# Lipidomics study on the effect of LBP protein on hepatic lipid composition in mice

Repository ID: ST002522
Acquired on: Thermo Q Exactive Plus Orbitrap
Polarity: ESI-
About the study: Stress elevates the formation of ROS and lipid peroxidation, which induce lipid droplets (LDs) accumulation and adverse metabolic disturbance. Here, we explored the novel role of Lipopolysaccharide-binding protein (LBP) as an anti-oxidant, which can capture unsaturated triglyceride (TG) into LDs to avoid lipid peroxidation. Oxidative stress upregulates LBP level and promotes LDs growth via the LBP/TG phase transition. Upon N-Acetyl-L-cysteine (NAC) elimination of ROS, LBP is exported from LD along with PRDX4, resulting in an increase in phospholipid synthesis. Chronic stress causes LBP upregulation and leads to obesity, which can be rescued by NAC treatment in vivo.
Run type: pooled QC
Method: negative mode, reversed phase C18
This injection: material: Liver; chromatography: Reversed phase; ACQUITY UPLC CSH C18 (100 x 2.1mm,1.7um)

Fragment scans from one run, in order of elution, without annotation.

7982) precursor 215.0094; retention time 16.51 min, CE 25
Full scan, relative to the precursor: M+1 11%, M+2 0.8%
- BIG PEAKS [20-100%]: 215.0093
- SMALL PEAKS [0-5%]: 214.9607, 214.9706, 215.0484, 215.0581, 215.1275

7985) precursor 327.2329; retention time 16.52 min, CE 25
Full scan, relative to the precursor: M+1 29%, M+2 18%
- BIG PEAKS [20-100%]: 75.0073, 283.2437, 301.2018, 301.2413, 327.2292
- MID-SIZE PEAKS [5-20%]: 127.0630, 229.1969

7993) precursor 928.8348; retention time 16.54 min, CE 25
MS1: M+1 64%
- BIG PEAKS [20-100%]: 279.2325, 301.2250
- MID-SIZE PEAKS [5-20%]: 97.1625, 104.3188, 107.7123, 141.4611, 148.2779, 657.2169

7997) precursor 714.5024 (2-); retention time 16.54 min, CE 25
- BIG PEAKS [20-100%]: 152.9947, 255.2336, 279.2322, 281.2487, 282.2524, 714.5044
- MID-SIZE PEAKS [5-20%]: 98.2712, 280.2378, 283.2623, 301.2207, 307.2642, 308.4814, 391.2229, 1048.8590

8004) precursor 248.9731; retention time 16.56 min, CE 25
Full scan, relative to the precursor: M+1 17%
- BIG PEAKS [20-100%]: 248.9729
- SMALL PEAKS [0-5%]: 112.9845

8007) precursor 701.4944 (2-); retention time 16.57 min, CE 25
- BIG PEAKS [20-100%]: 255.2324, 281.2486
- MID-SIZE PEAKS [5-20%]: 91.2094, 152.9953, 168.8703, 229.7345, 249.0836, 256.2359, 301.2282, 391.2247, 614.4324, 631.7427, 701.4938

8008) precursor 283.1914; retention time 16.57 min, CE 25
- BIG PEAKS [20-100%]: 283.1932
- MID-SIZE PEAKS [5-20%]: 123.0806, 161.2118, 265.1810

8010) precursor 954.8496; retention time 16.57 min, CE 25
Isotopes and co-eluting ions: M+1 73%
- BIG PEAKS [20-100%]: 279.2321, 301.2315
- MID-SIZE PEAKS [5-20%]: 135.8868, 639.4673

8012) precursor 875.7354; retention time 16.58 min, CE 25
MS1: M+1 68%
- BIG PEAKS [20-100%]: 81.0053, 86.9862, 140.8736, 226.9355, 226.9575, 272.7031, 301.2142, 402.6530, 600.6938, 747.9244

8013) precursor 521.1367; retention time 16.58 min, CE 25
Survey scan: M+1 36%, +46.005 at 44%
- BIG PEAKS [20-100%]: 132.2272, 171.7348, 198.7478, 219.5832, 328.3668, 479.0894

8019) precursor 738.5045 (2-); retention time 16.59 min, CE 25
- BIG PEAKS [20-100%]: 255.2327, 303.2329, 738.5091
- MID-SIZE PEAKS [5-20%]: 259.2431, 279.2326, 281.2485, 307.2641, 452.2791
- SMALL PEAKS [0-5%]: 82.0561, 152.9948, 280.2354, 301.2044, 301.2438, 415.2270

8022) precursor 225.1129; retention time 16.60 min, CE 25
- BIG PEAKS [20-100%]: 148.8999, 163.8872, 164.8950, 181.1228, 207.1029, 225.1135
- MID-SIZE PEAKS [5-20%]: 144.8975, 181.0861, 192.8892

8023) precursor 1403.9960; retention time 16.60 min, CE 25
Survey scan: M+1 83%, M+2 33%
- BIG PEAKS [20-100%]: 78.9578, 152.9948, 255.2330, 281.2481, 391.2240, 673.4734, 1403.9816
- MID-SIZE PEAKS [5-20%]: 98.8562, 132.1451, 151.8370, 202.7686, 409.2347, 478.8596

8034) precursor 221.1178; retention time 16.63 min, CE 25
- BIG PEAKS [20-100%]: 133.0442, 144.8960, 152.0467, 159.8842, 160.8923, 177.0342, 177.0517, 177.0912, 188.8869, 221.1188
- MID-SIZE PEAKS [5-20%]: 99.9247, 118.8987, 161.8934, 189.8879

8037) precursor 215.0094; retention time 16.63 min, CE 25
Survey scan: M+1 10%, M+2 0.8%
- BIG PEAKS [20-100%]: 215.0093
- SMALL PEAKS [0-5%]: 154.9464

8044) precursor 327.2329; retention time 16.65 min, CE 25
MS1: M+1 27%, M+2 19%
- BIG PEAKS [20-100%]: 75.0075, 283.2418, 327.2284
- MID-SIZE PEAKS [5-20%]: 144.9007, 158.9853, 293.7535

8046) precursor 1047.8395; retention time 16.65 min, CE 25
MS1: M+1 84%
- BIG PEAKS [20-100%]: 124.0315, 194.9806, 233.0820, 248.1055, 255.2326, 274.2426, 342.7743, 416.2842, 638.9231, 809.6157, 1047.8329

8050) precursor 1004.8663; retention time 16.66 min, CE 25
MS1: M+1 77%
- BIG PEAKS [20-100%]: 283.2420, 327.2324
- MID-SIZE PEAKS [5-20%]: 229.1957, 853.9051
- SMALL PEAKS [0-5%]: 92.9386, 426.6789

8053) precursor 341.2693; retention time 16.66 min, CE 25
- BIG PEAKS [20-100%]: 75.0076, 89.0231, 101.0231, 179.0554, 239.0416, 281.0876, 283.2650, 297.2429, 301.2004, 301.2416, 341.2693
- MID-SIZE PEAKS [5-20%]: 110.9369, 137.9031, 313.2384

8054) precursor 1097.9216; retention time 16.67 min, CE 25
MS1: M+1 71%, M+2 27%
- BIG PEAKS [20-100%]: 753.6272, 781.6598, 1037.9008
- MID-SIZE PEAKS [5-20%]: 168.0424, 255.2328, 283.2639
- SMALL PEAKS [0-5%]: 78.9580, 771.6387

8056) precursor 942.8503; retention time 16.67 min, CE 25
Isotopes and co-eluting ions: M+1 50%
- BIG PEAKS [20-100%]: 255.9866, 279.2333, 281.2482, 301.2360, 776.6100, 786.6353

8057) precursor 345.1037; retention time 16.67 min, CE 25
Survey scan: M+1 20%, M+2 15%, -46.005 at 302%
- BIG PEAKS [20-100%]: 99.9244, 126.9681, 141.1741, 158.9377, 202.9278, 239.0416, 299.0992, 308.9088

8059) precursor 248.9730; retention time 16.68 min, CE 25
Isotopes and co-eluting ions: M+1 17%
- BIG PEAKS [20-100%]: 248.9729
- SMALL PEAKS [0-5%]: 112.9846

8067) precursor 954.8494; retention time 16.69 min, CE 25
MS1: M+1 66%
- BIG PEAKS [20-100%]: 110.9331, 199.7746, 277.2152, 279.2314, 622.2390

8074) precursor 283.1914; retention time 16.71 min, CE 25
- BIG PEAKS [20-100%]: 228.1294, 265.1801, 283.1945
- MID-SIZE PEAKS [5-20%]: 94.1087, 113.8570, 197.1961, 202.0864, 215.0089, 239.1999, 247.7373

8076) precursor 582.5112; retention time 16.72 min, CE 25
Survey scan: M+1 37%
- BIG PEAKS [20-100%]: 107.9240, 301.2112, 301.2468, 554.3249

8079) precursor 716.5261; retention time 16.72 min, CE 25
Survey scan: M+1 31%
- BIG PEAKS [20-100%]: 100.9052, 110.9270, 161.1196, 185.8213, 279.2323, 281.2469, 301.2339, 443.7972, 520.1165, 545.3766

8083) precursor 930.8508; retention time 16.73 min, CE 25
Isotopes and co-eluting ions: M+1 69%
- BIG PEAKS [20-100%]: 255.2329
- MID-SIZE PEAKS [5-20%]: 230.0305
- SMALL PEAKS [0-5%]: 168.0419, 182.2133, 210.2487, 279.2327, 778.2082, 807.8337

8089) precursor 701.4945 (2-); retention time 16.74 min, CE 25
- BIG PEAKS [20-100%]: 147.5585, 255.2336, 281.2483, 301.2050, 301.2381
- MID-SIZE PEAKS [5-20%]: 95.6637, 126.2214, 240.3252, 247.1872, 497.6400

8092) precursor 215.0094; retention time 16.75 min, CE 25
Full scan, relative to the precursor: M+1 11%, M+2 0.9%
- BIG PEAKS [20-100%]: 215.0093
- SMALL PEAKS [0-5%]: 214.9600, 215.0482, 215.0576, 215.1278

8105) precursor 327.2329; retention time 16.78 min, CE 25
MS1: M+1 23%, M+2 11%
- BIG PEAKS [20-100%]: 75.0076, 269.2114, 283.2430, 301.2177, 309.2068
- MID-SIZE PEAKS [5-20%]: 279.7948

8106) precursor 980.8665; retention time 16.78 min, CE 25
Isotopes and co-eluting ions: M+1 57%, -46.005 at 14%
- BIG PEAKS [20-100%]: 303.2325
- MID-SIZE PEAKS [5-20%]: 78.8813, 167.1870, 218.0238, 385.2954, 758.8866

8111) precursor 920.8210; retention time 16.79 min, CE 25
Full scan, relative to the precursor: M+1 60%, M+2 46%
- BIG PEAKS [20-100%]: 144.8840, 228.0732, 301.2228, 742.6171

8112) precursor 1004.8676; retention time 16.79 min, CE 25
- BIG PEAKS [20-100%]: 96.1306, 301.2208, 327.2318, 515.0627, 948.6675

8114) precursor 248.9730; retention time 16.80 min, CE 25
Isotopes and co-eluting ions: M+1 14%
- BIG PEAKS [20-100%]: 248.9728
- SMALL PEAKS [0-5%]: 112.9846

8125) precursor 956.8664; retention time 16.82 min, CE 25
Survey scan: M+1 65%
- BIG PEAKS [20-100%]: 279.2342, 281.2482, 301.2124
- MID-SIZE PEAKS [5-20%]: 110.9353, 144.9324, 194.1812, 197.2231, 282.9648, 301.2473, 515.7547, 631.4194, 938.3680

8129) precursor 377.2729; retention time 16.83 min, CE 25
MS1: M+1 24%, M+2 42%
- BIG PEAKS [20-100%]: 130.8676, 134.8938, 228.1185, 301.2188, 312.9239

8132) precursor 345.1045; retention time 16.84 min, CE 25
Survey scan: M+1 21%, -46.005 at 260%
- BIG PEAKS [20-100%]: 185.9929, 202.9290, 239.0415, 299.0984, 301.2018, 301.2414, 308.9055

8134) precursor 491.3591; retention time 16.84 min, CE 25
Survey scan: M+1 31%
- BIG PEAKS [20-100%]: 135.1104, 152.9402, 181.7778, 295.8083

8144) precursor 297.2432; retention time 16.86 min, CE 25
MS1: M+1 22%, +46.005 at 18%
- BIG PEAKS [20-100%]: 297.2431
- SMALL PEAKS [0-5%]: 265.9261

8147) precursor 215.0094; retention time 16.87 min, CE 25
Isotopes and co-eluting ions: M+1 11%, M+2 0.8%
- BIG PEAKS [20-100%]: 215.0093
- SMALL PEAKS [0-5%]: 214.9608, 215.0591, 215.1274

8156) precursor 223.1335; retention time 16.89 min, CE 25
- BIG PEAKS [20-100%]: 146.8980, 161.8847, 162.8927, 179.1071, 181.1231, 190.8880, 223.1334
- MID-SIZE PEAKS [5-20%]: 143.1167, 168.0441, 197.0592

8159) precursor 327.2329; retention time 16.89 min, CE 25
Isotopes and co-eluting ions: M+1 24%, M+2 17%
- BIG PEAKS [20-100%]: 75.0075, 124.0597, 127.1240, 169.1439, 181.1810, 283.2430

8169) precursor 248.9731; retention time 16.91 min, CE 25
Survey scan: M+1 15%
- BIG PEAKS [20-100%]: 248.9729
- SMALL PEAKS [0-5%]: 112.9846

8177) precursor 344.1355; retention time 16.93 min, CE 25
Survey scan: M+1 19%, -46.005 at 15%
- BIG PEAKS [20-100%]: 107.9223, 119.8660, 202.9272, 228.7652

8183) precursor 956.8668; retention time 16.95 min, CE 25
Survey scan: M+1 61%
- BIG PEAKS [20-100%]: 279.2330, 281.2480, 301.2291
- MID-SIZE PEAKS [5-20%]: 78.9858, 139.9427, 199.0118, 227.9076, 227.9295, 246.8614, 345.7903, 816.4476

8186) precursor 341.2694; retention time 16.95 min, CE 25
- BIG PEAKS [20-100%]: 75.0075, 89.0234, 101.0235, 113.0234, 239.0405, 281.0872, 297.2423, 301.2069
- MID-SIZE PEAKS [5-20%]: 179.0554, 209.7818, 283.2625, 284.0000, 301.2488, 308.0047

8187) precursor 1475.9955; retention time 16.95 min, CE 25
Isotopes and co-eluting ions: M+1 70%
- BIG PEAKS [20-100%]: 78.9577, 152.9953, 279.2326, 281.2483, 301.2079, 307.2629, 415.2251
- MID-SIZE PEAKS [5-20%]: 86.0791, 101.8572, 140.0373, 761.8375, 826.4658

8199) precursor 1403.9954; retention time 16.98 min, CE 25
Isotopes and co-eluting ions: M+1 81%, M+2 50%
- BIG PEAKS [20-100%]: 152.9948, 255.2315, 281.2483, 301.2169, 391.2248, 673.4791, 1403.9865
- MID-SIZE PEAKS [5-20%]: 78.9577, 129.9041, 134.9346, 191.9534, 204.8828, 633.8239

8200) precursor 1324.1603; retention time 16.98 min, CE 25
- BIG PEAKS [20-100%]: 134.1283, 144.8977, 301.2267, 420.0232, 536.3279, 613.6888, 669.3184, 1046.6471

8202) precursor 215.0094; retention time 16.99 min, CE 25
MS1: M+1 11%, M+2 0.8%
- BIG PEAKS [20-100%]: 215.0092
- SMALL PEAKS [0-5%]: 154.9462

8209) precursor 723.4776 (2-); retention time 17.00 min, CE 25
- BIG PEAKS [20-100%]: 279.2326
- MID-SIZE PEAKS [5-20%]: 152.9947, 280.2362, 415.2236
- SMALL PEAKS [0-5%]: 152.3709, 210.2442, 229.7279, 283.2640, 352.4471, 419.2578, 459.0854, 463.1093, 1101.5908, 1359.4999

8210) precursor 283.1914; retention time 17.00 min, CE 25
- BIG PEAKS [20-100%]: 283.1946
- MID-SIZE PEAKS [5-20%]: 221.1904, 239.2011, 246.2299, 265.1800

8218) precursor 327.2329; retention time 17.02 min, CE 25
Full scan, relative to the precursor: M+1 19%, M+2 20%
- BIG PEAKS [20-100%]: 75.0078, 283.2430

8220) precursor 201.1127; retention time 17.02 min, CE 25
- BIG PEAKS [20-100%]: 139.1115, 158.8921, 201.1125
- MID-SIZE PEAKS [5-20%]: 97.0282, 99.9243, 112.9385, 139.0757, 157.0863, 183.1026
- SMALL PEAKS [0-5%]: 111.0808, 156.8930, 159.8933, 183.0654

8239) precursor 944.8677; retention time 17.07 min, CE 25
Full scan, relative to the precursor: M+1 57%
- BIG PEAKS [20-100%]: 109.0101, 161.9687, 230.2216, 281.2495, 301.2283, 391.6711, 684.8754

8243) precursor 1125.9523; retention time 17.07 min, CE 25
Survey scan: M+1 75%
- BIG PEAKS [20-100%]: 283.2639, 301.2228, 781.6586, 1065.9225
- MID-SIZE PEAKS [5-20%]: 106.8792, 107.0169, 168.0572, 173.8507, 276.7749, 405.7787, 903.6072

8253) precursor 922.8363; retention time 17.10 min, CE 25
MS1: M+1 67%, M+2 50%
- BIG PEAKS [20-100%]: 75.9091, 132.8245, 173.8212, 298.3002, 301.2198, 311.8394, 446.5323, 449.3379, 559.9068, 699.0972, 744.7615

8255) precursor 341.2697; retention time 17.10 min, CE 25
- BIG PEAKS [20-100%]: 75.0076, 143.0345, 283.2647, 297.2426, 301.2855, 341.2701

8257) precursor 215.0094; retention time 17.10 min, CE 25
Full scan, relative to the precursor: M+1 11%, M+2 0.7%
- BIG PEAKS [20-100%]: 215.0092
- SMALL PEAKS [0-5%]: 214.9609, 214.9703, 215.0483, 215.0584, 215.1277

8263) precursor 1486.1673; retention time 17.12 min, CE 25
- BIG PEAKS [20-100%]: 168.0418, 263.8947, 365.9709, 435.8089, 524.9515

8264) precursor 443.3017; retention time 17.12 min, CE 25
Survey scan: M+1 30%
- BIG PEAKS [20-100%]: 113.0232, 207.1563, 301.2335, 428.3493

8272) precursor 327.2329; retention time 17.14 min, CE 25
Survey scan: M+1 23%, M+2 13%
- BIG PEAKS [20-100%]: 283.2434, 327.2287
- MID-SIZE PEAKS [5-20%]: 87.6529, 118.2243, 126.2218, 138.6147, 197.7591

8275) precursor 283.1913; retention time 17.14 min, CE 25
- BIG PEAKS [20-100%]: 283.1954
- MID-SIZE PEAKS [5-20%]: 168.0427, 221.1896, 228.1091, 228.1310, 239.2008, 265.1810

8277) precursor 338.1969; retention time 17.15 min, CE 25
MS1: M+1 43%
- BIG PEAKS [20-100%]: 82.9536, 96.0729, 216.8013, 235.1208

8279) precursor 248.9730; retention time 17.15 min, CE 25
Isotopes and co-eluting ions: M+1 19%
- BIG PEAKS [20-100%]: 248.9729
- SMALL PEAKS [0-5%]: 112.9846

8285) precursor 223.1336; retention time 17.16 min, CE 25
- BIG PEAKS [20-100%]: 146.8977, 161.8851, 162.8928, 179.1065, 190.8879, 223.1336
- MID-SIZE PEAKS [5-20%]: 89.0087, 139.1132, 148.8501, 179.0701, 179.1432, 181.1224

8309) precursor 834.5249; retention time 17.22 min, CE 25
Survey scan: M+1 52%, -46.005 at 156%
- BIG PEAKS [20-100%]: 152.9958, 283.2641, 301.1977, 301.2398, 303.2313, 419.2590, 747.4927, 766.5444
- MID-SIZE PEAKS [5-20%]: 126.0884, 166.2118, 245.2906, 507.9047, 755.8914, 834.5131

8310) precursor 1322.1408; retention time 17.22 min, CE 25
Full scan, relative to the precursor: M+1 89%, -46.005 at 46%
- BIG PEAKS [20-100%]: 77.8111, 83.1041, 86.4420, 116.5833, 301.2319, 849.1025

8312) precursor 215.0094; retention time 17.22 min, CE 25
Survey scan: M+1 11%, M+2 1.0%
- BIG PEAKS [20-100%]: 215.0092
- SMALL PEAKS [0-5%]: 182.8599

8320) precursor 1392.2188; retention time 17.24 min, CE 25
- BIG PEAKS [20-100%]: 147.9127, 175.2187, 301.2372, 342.3903, 345.1579, 402.0171, 766.2236, 857.8259, 910.2957, 987.1463

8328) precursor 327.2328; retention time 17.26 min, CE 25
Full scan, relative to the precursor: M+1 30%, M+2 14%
- BIG PEAKS [20-100%]: 228.8448, 229.1967, 283.2429, 301.1988, 301.2340, 309.2049

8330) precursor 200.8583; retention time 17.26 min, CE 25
- BIG PEAKS [20-100%]: 158.8920, 200.8583
- MID-SIZE PEAKS [5-20%]: 99.9249, 112.9391, 115.9194, 139.0755, 139.1118, 156.8944, 157.0862, 183.1023
- SMALL PEAKS [0-5%]: 97.0284, 144.8897, 168.0359, 183.0654

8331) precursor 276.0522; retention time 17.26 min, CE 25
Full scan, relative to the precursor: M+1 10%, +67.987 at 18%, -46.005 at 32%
- BIG PEAKS [20-100%]: 208.0645
- SMALL PEAKS [0-5%]: 90.9626, 272.2450, 276.0550

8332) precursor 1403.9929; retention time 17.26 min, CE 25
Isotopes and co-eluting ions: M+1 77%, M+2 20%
- BIG PEAKS [20-100%]: 144.8863, 152.9948, 168.0283, 255.2330, 281.2487, 301.2245, 391.2250, 450.3438, 673.4822, 1352.2919, 1403.9830

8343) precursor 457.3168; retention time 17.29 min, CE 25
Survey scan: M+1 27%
- BIG PEAKS [20-100%]: 83.0492, 99.0075, 110.9284, 177.8782, 255.2323, 301.2269, 305.2610, 417.6920, 422.7781

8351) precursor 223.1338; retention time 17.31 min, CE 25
- BIG PEAKS [20-100%]: 146.8977, 161.8847, 162.8925, 179.1067, 181.1224, 190.8869, 223.1333
- MID-SIZE PEAKS [5-20%]: 128.9950, 133.0810, 179.0710

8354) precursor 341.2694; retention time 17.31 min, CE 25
- BIG PEAKS [20-100%]: 75.0077, 115.9197, 158.9757, 222.8406, 239.0404, 281.0879, 283.2643, 297.2430, 341.2702

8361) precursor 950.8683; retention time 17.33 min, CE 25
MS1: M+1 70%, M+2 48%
- BIG PEAKS [20-100%]: 110.9343, 144.8957, 185.0024, 197.2186, 301.2184, 319.7892, 350.1716, 387.7194, 392.6990, 455.2082

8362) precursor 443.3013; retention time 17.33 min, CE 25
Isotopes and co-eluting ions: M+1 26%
- BIG PEAKS [20-100%]: 113.0235, 197.8929, 261.7627, 301.2297

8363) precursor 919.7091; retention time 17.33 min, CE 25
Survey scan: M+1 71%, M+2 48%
- BIG PEAKS [20-100%]: 301.2231, 741.6077, 873.7031
- MID-SIZE PEAKS [5-20%]: 112.9849, 465.5256, 524.5468

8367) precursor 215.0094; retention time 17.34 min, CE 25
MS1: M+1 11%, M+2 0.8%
- BIG PEAKS [20-100%]: 215.0092
- SMALL PEAKS [0-5%]: 182.8592

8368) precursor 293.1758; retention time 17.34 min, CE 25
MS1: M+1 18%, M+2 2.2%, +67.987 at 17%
- BIG PEAKS [20-100%]: 221.1541, 236.1050, 293.1776
- MID-SIZE PEAKS [5-20%]: 193.1592, 208.0640, 220.1462, 249.1853

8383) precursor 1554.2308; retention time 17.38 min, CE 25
- BIG PEAKS [20-100%]: 78.9580, 96.4294, 134.2058, 136.8217, 227.5965, 227.6181, 301.2142, 350.6085, 441.6460, 564.9189, 1004.8926

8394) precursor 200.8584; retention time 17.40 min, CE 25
- BIG PEAKS [20-100%]: 200.8583
- MID-SIZE PEAKS [5-20%]: 99.9249, 115.9199, 139.0755, 139.1119, 157.0864, 158.8923, 183.1025
- SMALL PEAKS [0-5%]: 76.0862, 97.0286, 112.9386, 156.8943, 158.9740, 183.0655

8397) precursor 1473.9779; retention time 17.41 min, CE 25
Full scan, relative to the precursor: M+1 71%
- BIG PEAKS [20-100%]: 78.9577, 152.9956, 279.2324, 301.2352, 341.3966, 415.2222, 581.5638, 855.4653, 1194.4738, 1473.9731

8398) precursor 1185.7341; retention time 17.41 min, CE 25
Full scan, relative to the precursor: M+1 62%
- BIG PEAKS [20-100%]: 78.9579, 96.9677, 110.9294, 152.9947, 259.8180, 279.2328, 301.2246, 309.0388, 399.4214, 415.2216, 433.2360, 695.4641, 948.3597, 1185.7427

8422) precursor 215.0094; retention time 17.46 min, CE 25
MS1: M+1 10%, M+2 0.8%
- BIG PEAKS [20-100%]: 215.0092
- SMALL PEAKS [0-5%]: 182.8596

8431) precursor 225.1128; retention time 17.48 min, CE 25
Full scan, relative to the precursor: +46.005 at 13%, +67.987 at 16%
- BIG PEAKS [20-100%]: 163.8874, 164.8947, 181.1227, 192.8898, 225.1129
- MID-SIZE PEAKS [5-20%]: 99.9239, 148.8998, 181.0851, 181.1596, 207.1012, 211.7785

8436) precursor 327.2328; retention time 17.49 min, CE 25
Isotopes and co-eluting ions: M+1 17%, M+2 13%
- BIG PEAKS [20-100%]: 75.0074, 144.8912, 229.1938, 230.8758, 283.2411

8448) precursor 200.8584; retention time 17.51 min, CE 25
- BIG PEAKS [20-100%]: 200.8584
- MID-SIZE PEAKS [5-20%]: 99.9246, 115.9197, 139.1117, 157.0863, 158.8923, 183.1027
- SMALL PEAKS [0-5%]: 89.8887, 97.0282, 99.0076, 122.0514, 139.0754, 158.9745, 183.0655
